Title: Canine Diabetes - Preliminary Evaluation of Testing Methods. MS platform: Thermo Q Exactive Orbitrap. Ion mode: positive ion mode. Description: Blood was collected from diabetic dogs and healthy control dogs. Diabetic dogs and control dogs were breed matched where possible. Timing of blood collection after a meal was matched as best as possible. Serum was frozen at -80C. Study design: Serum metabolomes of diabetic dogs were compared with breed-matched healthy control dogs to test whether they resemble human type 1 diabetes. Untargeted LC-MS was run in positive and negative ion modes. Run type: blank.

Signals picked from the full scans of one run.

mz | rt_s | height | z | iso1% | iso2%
89.0081 | 815 | 5.3e5 | - | - | -
199.1688 | 815 | 6.4e5 | 1 | 15 | -
85.0760 | 815 | 5.9e5 | - | - | -
399.2495 | 816 | 9.3e6 | 1 | 21 | 3
421.2312 | 816 | 2.5e6 | 1 | 20 | 3
444.3077 | 816 | 4.6e5 | 1 | 22 | -
84.0637 | 816 | 5.3e5 | - | - | -
81.5204 | 817 | 1.5e6 | - | - | -
89.0081 | 817 | 5.9e5 | - | - | -
85.0760 | 818 | 5.3e5 | - | - | -
111.5217 | 819 | 4.0e6 | - | - | -
89.5066 | 820 | 1.1e6 | - | - | -
195.9930 | 821 | 6.5e5 | - | - | -
89.0081 | 821 | 5.7e5 | - | - | -
111.5217 | 821 | 3.9e6 | - | - | -
89.5066 | 821 | 1.2e6 | - | - | -
89.0081 | 822 | 5.8e5 | - | - | -
99.5122 | 824 | 2.3e6 | - | - | -
81.5204 | 824 | 1.3e6 | - | - | -
89.5066 | 824 | 1.1e6 | - | - | -
111.5217 | 825 | 4.0e6 | - | - | -
89.5066 | 826 | 1.1e6 | - | - | -
109.0225 | 828 | 6.3e5 | - | - | -
89.0081 | 828 | 5.6e5 | - | - | -
109.0226 | 830 | 6.4e5 | - | - | -
111.5217 | 830 | 4.1e6 | - | - | -
81.5204 | 830 | 1.1e6 | - | - | -
204.1379 | 830 | 4.9e5 | 1 | 15 | -
98.0136 | 830 | 1.3e6 | - | - | -
89.5066 | 830 | 1.1e6 | - | - | -
89.0081 | 830 | 5.9e5 | - | - | -
81.5204 | 831 | 1.1e6 | - | - | -
109.0225 | 833 | 6.0e5 | - | - | -
89.0081 | 834 | 5.5e5 | - | - | -
81.5204 | 834 | 9.7e5 | - | - | -
209.1531 | 834 | 5.4e5 | 1 | 14 | -
89.5066 | 835 | 1.1e6 | - | - | -
85.0760 | 836 | 4.8e5 | - | - | -
85.0760 | 837 | 5.6e5 | - | - | -
89.0081 | 837 | 5.9e5 | - | - | -
804.5499 | 838 | 5.5e5 | - | - | -
111.5217 | 840 | 4.1e6 | - | - | -
91.5044 | 840 | 1.7e6 | - | - | -
89.5066 | 840 | 9.8e5 | - | - | -
81.5204 | 840 | 9.4e5 | - | - | -
81.5204 | 841 | 7.8e5 | - | - | -
111.5217 | 841 | 4.3e6 | - | - | -
89.0081 | 841 | 5.5e5 | - | - | -
89.0081 | 844 | 5.7e5 | - | - | -
81.5204 | 844 | 8.5e5 | - | - | -
111.5217 | 844 | 4.3e6 | - | - | -
90.5258 | 844 | 1.1e6 | - | - | -
89.5066 | 844 | 1.0e6 | - | - | -
85.0760 | 845 | 6.7e5 | - | - | -
89.0081 | 845 | 5.7e5 | - | - | -
100.5100 | 845 | 8.8e5 | - | - | -
85.0760 | 846 | 6.9e5 | 1 | 5 | -
81.5204 | 847 | 7.4e5 | - | - | -
89.0081 | 847 | 6.1e5 | - | - | -
366.3208 | 847 | 4.7e5 | 1 | 20 | -
89.5066 | 848 | 8.1e5 | - | - | -
89.5066 | 848 | 9.7e5 | - | - | -
109.0225 | 848 | 5.3e5 | - | - | -
85.0760 | 850 | 9.0e5 | - | - | -
89.0081 | 850 | 5.1e5 | - | - | -
81.5204 | 850 | 6.5e5 | - | - | -
221.1166 | 851 | 2.5e6 | 1 | 14 | -
277.1791 | 851 | 1.1e6 | 1 | 23 | -
89.5066 | 851 | 8.7e5 | - | - | -
89.0081 | 851 | 5.6e5 | - | - | -
322.2942 | 851 | 5.5e5 | 1 | 21 | -
294.2056 | 851 | 1.6e6 | 1 | 19 | -
235.1686 | 852 | 2.2e6 | 1 | 16 | 2
81.5204 | 852 | 7.3e5 | - | - | -
81.5204 | 854 | 7.1e5 | - | - | -
111.5217 | 854 | 4.1e6 | - | - | -
89.0081 | 854 | 5.5e5 | - | - | -
89.5066 | 856 | 8.6e5 | - | - | -
81.5204 | 856 | 6.7e5 | - | - | -
89.5066 | 857 | 8.5e5 | - | - | -
89.0081 | 857 | 5.5e5 | - | - | -
85.0760 | 857 | 9.5e5 | - | - | -
233.1894 | 857 | 8.4e5 | 1 | 18 | -
218.1534 | 857 | 8.7e5 | 1 | 17 | -
219.1738 | 858 | 4.7e5 | 1 | 17 | -
81.5204 | 858 | 6.1e5 | - | - | -
109.0225 | 858 | 5.2e5 | - | - | -
111.5217 | 859 | 4.3e6 | - | - | -
89.0081 | 859 | 5.0e5 | - | - | -
81.5204 | 860 | 5.8e5 | - | - | -
89.5066 | 860 | 7.2e5 | - | - | -
81.5204 | 861 | 5.2e5 | - | - | -
109.0225 | 862 | 4.6e5 | - | - | -
89.0081 | 862 | 5.2e5 | - | - | -
81.5204 | 862 | 5.1e5 | - | - | -
89.5066 | 863 | 8.0e5 | - | - | -
89.0081 | 863 | 5.2e5 | - | - | -
85.0760 | 864 | 9.9e5 | 1 | 5 | -
111.5217 | 865 | 4.4e6 | - | - | -
89.0081 | 865 | 5.9e5 | - | - | -
81.5204 | 865 | 5.3e5 | - | - | -
109.0225 | 865 | 4.8e5 | - | - | -
283.2623 | 866 | 4.7e5 | 1 | 20 | -
89.0081 | 867 | 5.5e5 | - | - | -
89.5066 | 868 | 7.2e5 | - | - | -
111.5217 | 868 | 4.5e6 | - | - | -
91.5044 | 868 | 1.8e6 | - | - | -
89.0081 | 868 | 5.3e5 | - | - | -
419.7472 | 869 | 5.4e5 | - | - | -
85.0760 | 869 | 1.5e6 | 1 | 4 | -
85.0760 | 871 | 1.2e6 | 1 | 6 | -
89.0081 | 871 | 5.2e5 | - | - | -
81.5204 | 871 | 4.5e5 | - | - | -
109.0225 | 871 | 4.5e5 | - | - | -
277.1791 | 871 | 7.9e5 | 1 | 20 | -
89.5066 | 871 | 7.4e5 | - | - | -
89.0081 | 872 | 5.4e5 | - | - | -
89.5066 | 873 | 6.7e5 | - | - | -
85.0760 | 874 | 1.3e6 | - | - | -
109.0225 | 874 | 4.4e5 | - | - | -
85.0760 | 876 | 1.5e6 | 1 | 5 | -
163.0750 | 876 | 5.8e5 | 1 | 11 | -
89.0081 | 876 | 4.7e5 | - | - | -
89.5066 | 877 | 6.3e5 | - | - | -
89.0081 | 877 | 4.8e5 | - | - | -
111.0380 | 877 | 4.5e5 | - | - | -
89.0081 | 879 | 4.9e5 | - | - | -
89.5066 | 880 | 6.4e5 | - | - | -
482.4042 | 881 | 5.2e5 | 1 | 30 | 7
279.1583 | 883 | 3.8e6 | 1 | 17 | 3
149.0230 | 883 | 1.7e6 | 1 | 9 | -
205.0854 | 883 | 9.6e5 | 1 | 14 | -
89.5066 | 883 | 6.0e5 | - | - | -
89.0081 | 883 | 4.8e5 | - | - | -
85.0760 | 884 | 1.4e6 | - | - | -
89.0081 | 884 | 4.8e5 | - | - | -
89.5066 | 884 | 5.9e5 | - | - | -
89.5066 | 885 | 5.9e5 | - | - | -
438.3779 | 886 | 8.8e5 | 1 | 26 | 5
330.3357 | 886 | 2.5e6 | 1 | 23 | 3
89.5066 | 889 | 5.9e5 | - | - | -
336.3097 | 889 | 5.6e5 | 1 | 20 | -
89.0081 | 889 | 5.0e5 | - | - | -
445.1192 | 889 | 4.9e5 | 1 | 40 | 26
463.1295 | 889 | 4.5e5 | 1 | 43 | 26
830.5670 | 889 | 6.1e5 | - | - | -
394.3518 | 890 | 1.2e6 | 1 | 22 | 4
85.0760 | 891 | 1.9e6 | 1 | 4 | -
113.0706 | 891 | 6.3e5 | - | - | -
399.3070 | 891 | 4.9e5 | - | - | -
89.5066 | 891 | 5.9e5 | - | - | -
89.0081 | 891 | 4.6e5 | - | - | -
89.5066 | 893 | 5.5e5 | - | - | -
89.0081 | 894 | 4.5e5 | - | - | -
350.3255 | 896 | 1.0e6 | 1 | 22 | -
89.5066 | 897 | 5.4e5 | - | - | -
85.0759 | 897 | 1.7e6 | - | - | -
120.0254 | 898 | 9.7e5 | - | - | -
113.0707 | 898 | 5.9e5 | - | - | -
242.2836 | 898 | 2.5e8 | 1 | 18 | 1
83.0603 | 898 | 2.6e7 | 1 | 5 | -
782.5680 | 898 | 8.9e6 | 1 | 52 | -
111.0386 | 898 | 5.9e5 | - | - | -
91.5044 | 899 | 1.5e6 | - | - | -
85.0760 | 899 | 2.1e6 | - | - | -
242.3819 | 900 | 5.2e5 | - | - | -
808.5834 | 901 | 4.9e6 | 1 | 52 | -
89.5067 | 901 | 5.2e5 | - | - | -
89.5066 | 904 | 4.6e5 | - | - | -
85.0760 | 907 | 1.6e6 | 1 | 5 | -
89.5066 | 909 | 4.6e5 | - | - | -
89.0081 | 909 | 4.6e5 | - | - | -
407.2780 | 914 | 5.0e5 | 1 | 27 | -
85.0759 | 921 | 2.7e6 | 1 | 3 | -
81.0447 | 921 | 4.6e5 | - | - | -
732.5521 | 928 | 4.4e5 | - | - | -
113.0706 | 930 | 7.2e5 | 1 | 7 | -
128.1180 | 932 | 4.7e5 | - | - | -
110.0714 | 935 | 1.1e6 | - | - | -
85.0760 | 937 | 2.6e6 | - | - | -
89.0081 | 939 | 4.5e5 | - | - | -
554.1748 | 940 | 7.5e5 | 1 | 53 | -
128.1180 | 941 | 4.9e5 | - | - | -
113.0164 | 941 | 3.4e6 | - | - | -
91.5044 | 941 | 1.8e6 | - | - | -
81.0447 | 945 | 4.8e5 | - | - | -
810.5980 | 945 | 4.7e6 | - | - | -
114.0163 | 946 | 9.2e5 | - | - | -
127.1115 | 949 | 4.4e5 | - | - | -
369.3505 | 949 | 2.3e6 | 1 | 31 | -
812.6065 | 949 | 7.4e5 | - | - | -
85.0760 | 953 | 2.5e6 | 1 | 5 | -
99.0552 | 953 | 8.5e5 | 1 | 2 | -
81.0447 | 953 | 5.1e5 | - | - | -
811.6021 | 955 | 2.3e6 | - | - | -
834.5970 | 955 | 4.7e5 | - | - | -
434.2287 | 955 | 3.2e6 | 1 | 29 | -
111.0202 | 957 | 6.0e7 | - | - | -
112.0176 | 957 | 2.3e7 | - | - | -
111.5217 | 957 | 4.9e6 | - | - | -
90.5067 | 957 | 4.8e6 | - | - | -
112.5193 | 957 | 2.2e6 | - | - | -
256.2627 | 960 | 8.6e5 | 1 | 18 | -
85.0760 | 965 | 2.0e6 | - | - | -
832.5818 | 970 | 4.6e5 | 1 | 52 | -
807.5709 | 981 | 1.6e6 | - | - | -
84.0637 | 984 | 6.1e5 | - | - | -
81.0447 | 984 | 5.8e5 | - | - | -
113.0706 | 985 | 1.0e6 | - | - | -
806.5673 | 985 | 3.2e6 | - | - | -
84.0637 | 986 | 5.7e5 | - | - | -
84.0637 | 988 | 5.8e5 | - | - | -
84.0637 | 990 | 6.4e5 | - | - | -
85.0760 | 991 | 1.9e6 | 1 | 5 | -
113.0706 | 991 | 8.3e5 | - | - | -
84.0637 | 991 | 6.9e5 | - | - | -
785.5866 | 995 | 2.8e6 | - | - | -
407.7471 | 996 | 8.2e5 | - | - | -
84.0637 | 996 | 6.6e5 | - | - | -
391.2831 | 998 | 9.1e5 | 1 | 28 | -
759.5712 | 1000 | 9.0e6 | - | - | -
628.1931 | 1001 | 5.1e5 | 1 | 63 | 42
784.5829 | 1001 | 5.7e6 | - | - | -
761.5824 | 1004 | 8.9e5 | - | - | -
758.5677 | 1007 | 1.9e7 | - | - | -
760.5769 | 1007 | 3.2e6 | - | - | -
111.5187 | 1007 | 8.3e5 | - | - | -
139.9876 | 1007 | 6.7e5 | - | - | -
786.5977 | 1008 | 4.9e6 | - | - | -
787.6017 | 1010 | 2.3e6 | - | - | -
338.3405 | 1010 | 2.3e6 | 1 | 25 | 3
74.0600 | 1010 | 4.4e5 | - | - | -
132.5309 | 1012 | 8.7e6 | - | - | -
132.0352 | 1012 | 2.3e6 | - | - | -
91.5043 | 1012 | 1.9e6 | - | - | -
186.9805 | 1012 | 2.2e6 | - | - | -
133.5296 | 1013 | 1.2e6 | - | - | -
146.9800 | 1013 | 2.0e6 | - | - | -
74.0600 | 1014 | 4.8e5 | - | - | -
101.0709 | 1016 | 8.2e6 | - | - | -
756.5523 | 1016 | 1.7e6 | 1 | 52 | -
228.0068 | 1016 | 7.2e5 | - | - | -
131.5333 | 1017 | 2.2e7 | - | - | -
105.0422 | 1017 | 2.9e6 | - | - | -
184.9851 | 1018 | 5.5e6 | - | - | -
780.5510 | 1018 | 1.1e6 | - | - | -
247.1658 | 1018 | 1.2e6 | 1 | 13 | -
144.9818 | 1019 | 4.6e6 | - | - | -
226.0114 | 1019 | 1.8e6 | - | - | -
133.0327 | 1019 | 1.0e6 | - | - | -
788.6092 | 1019 | 1.0e6 | - | - | -
781.5544 | 1019 | 5.3e5 | - | - | -
85.0760 | 1021 | 1.9e7 | - | - | -
110.0712 | 1021 | 3.3e6 | 1 | 5 | -
111.0916 | 1021 | 2.3e6 | - | - | -
126.1023 | 1021 | 1.9e6 | - | - | -
97.0760 | 1021 | 1.4e6 | 1 | 5 | -
84.0637 | 1021 | 1.3e6 | - | - | -
74.0600 | 1021 | 9.7e5 | 1 | 4 | -
112.0868 | 1021 | 9.3e5 | - | - | -
99.0916 | 1021 | 5.7e5 | - | - | -
88.0756 | 1021 | 5.6e5 | - | - | -
151.0974 | 1021 | 4.7e5 | - | - | -
140.0815 | 1021 | 1.1e7 | - | - | -
100.0391 | 1021 | 1.1e6 | 1 | 7 | -
113.0707 | 1021 | 3.5e7 | 1 | 5 | -
73.0522 | 1021 | 9.4e5 | - | - | -
138.1023 | 1021 | 4.6e5 | 1 | 7 | -
98.0712 | 1022 | 1.5e6 | - | - | -
148.0867 | 1022 | 9.4e5 | - | - | -
163.0974 | 1022 | 2.4e6 | - | - | -
122.0711 | 1022 | 1.9e6 | - | - | -
192.1000 | 1022 | 1.5e6 | 1 | 8 | -
109.0758 | 1022 | 1.4e6 | 1 | 7 | -
123.0552 | 1022 | 9.5e5 | - | - | -
136.0867 | 1022 | 9.4e5 | - | - | -
82.0481 | 1022 | 7.2e5 | - | - | -
72.0444 | 1022 | 5.1e5 | - | - | -
124.0867 | 1022 | 3.2e7 | 1 | 7 | -
95.0603 | 1022 | 2.1e6 | - | - | -
197.1027 | 1022 | 1.7e6 | - | - | -
96.0681 | 1022 | 1.7e6 | - | - | -
206.1156 | 1022 | 6.0e5 | 1 | 13 | -
108.0558 | 1022 | 5.9e5 | - | - | -
165.0893 | 1022 | 5.7e5 | - | - | -
99.0552 | 1023 | 2.3e7 | 1 | 5 | -
125.0707 | 1023 | 9.9e6 | 1 | 6 | 1
151.0736 | 1023 | 1.1e6 | - | - | -
110.0473 | 1023 | 1.1e6 | - | - | -
166.0972 | 1023 | 1.1e6 | - | - | -
153.0893 | 1023 | 5.4e6 | - | - | -
96.0555 | 1023 | 1.4e6 | 1 | 6 | -
126.0784 | 1023 | 1.3e6 | - | - | -
153.1269 | 1023 | 6.9e5 | 1 | 13 | -
121.0633 | 1024 | 2.2e6 | 1 | 7 | -
138.0659 | 1024 | 1.7e6 | - | - | -
149.0943 | 1024 | 1.3e6 | - | - | -
111.0551 | 1024 | 7.9e5 | - | - | -
111.0789 | 1024 | 7.8e5 | - | - | -
81.0447 | 1024 | 2.5e7 | 1 | 5 | -
176.1052 | 1024 | 1.8e7 | 1 | 9 | -
174.0896 | 1024 | 1.4e7 | 1 | 8 | -
126.0659 | 1024 | 4.9e6 | 1 | 5 | -
84.0555 | 1024 | 4.5e6 | 1 | 4 | -
220.1186 | 1024 | 7.0e5 | 1 | 11 | -
229.1315 | 1024 | 5.7e5 | 1 | 11 | -
134.0664 | 1024 | 5.6e5 | - | - | -
137.0818 | 1024 | 5.2e5 | - | - | -
188.1051 | 1024 | 5.1e5 | - | - | -
123.0789 | 1026 | 3.3e7 | 1 | 6 | -
82.0524 | 1026 | 3.4e6 | - | - | -
108.0680 | 1027 | 3.2e7 | 1 | 7 | -
167.0923 | 1027 | 1.0e7 | - | - | -
133.0632 | 1027 | 7.7e6 | - | - | -
190.1082 | 1027 | 6.1e5 | - | - | -
125.0821 | 1027 | 4.8e5 | - | - | -
179.0922 | 1028 | 1.7e7 | 1 | 8 | -
202.1081 | 1028 | 5.0e6 | 1 | 9 | -
168.0956 | 1028 | 7.5e5 | 1 | 6 | -
243.1345 | 1028 | 6.3e5 | - | - | -
98.0474 | 1028 | 3.5e6 | - | - | -
135.0788 | 1031 | 5.9e7 | 1 | 7 | -
161.0817 | 1031 | 4.0e7 | 1 | 9 | -
149.0818 | 1031 | 4.0e7 | 1 | 7 | -
107.0603 | 1031 | 1.5e7 | - | - | -
120.0555 | 1031 | 1.0e7 | 1 | 6 | 6
112.0629 | 1031 | 6.3e6 | 1 | 6 | -
147.0788 | 1031 | 2.4e6 | 1 | 6 | -
134.0711 | 1031 | 1.8e6 | - | - | -
108.0556 | 1031 | 6.9e5 | 1 | 4 | -
136.0760 | 1031 | 5.8e5 | - | - | -
150.0789 | 1031 | 5.8e5 | - | - | -
94.0524 | 1031 | 1.6e7 | 1 | 5 | -
92.0368 | 1031 | 2.2e6 | 1 | 6 | -
79.0290 | 1031 | 2.0e6 | 1 | 4 | -
132.0555 | 1031 | 1.5e6 | - | - | -
150.0658 | 1031 | 6.4e5 | - | - | -
162.0786 | 1031 | 5.7e5 | 1 | 13 | -
110.0711 | 1037 | 1.4e6 | - | - | -
84.0681 | 1037 | 8.4e5 | 1 | 5 | -
132.0555 | 1040 | 1.8e6 | 1 | 6 | -
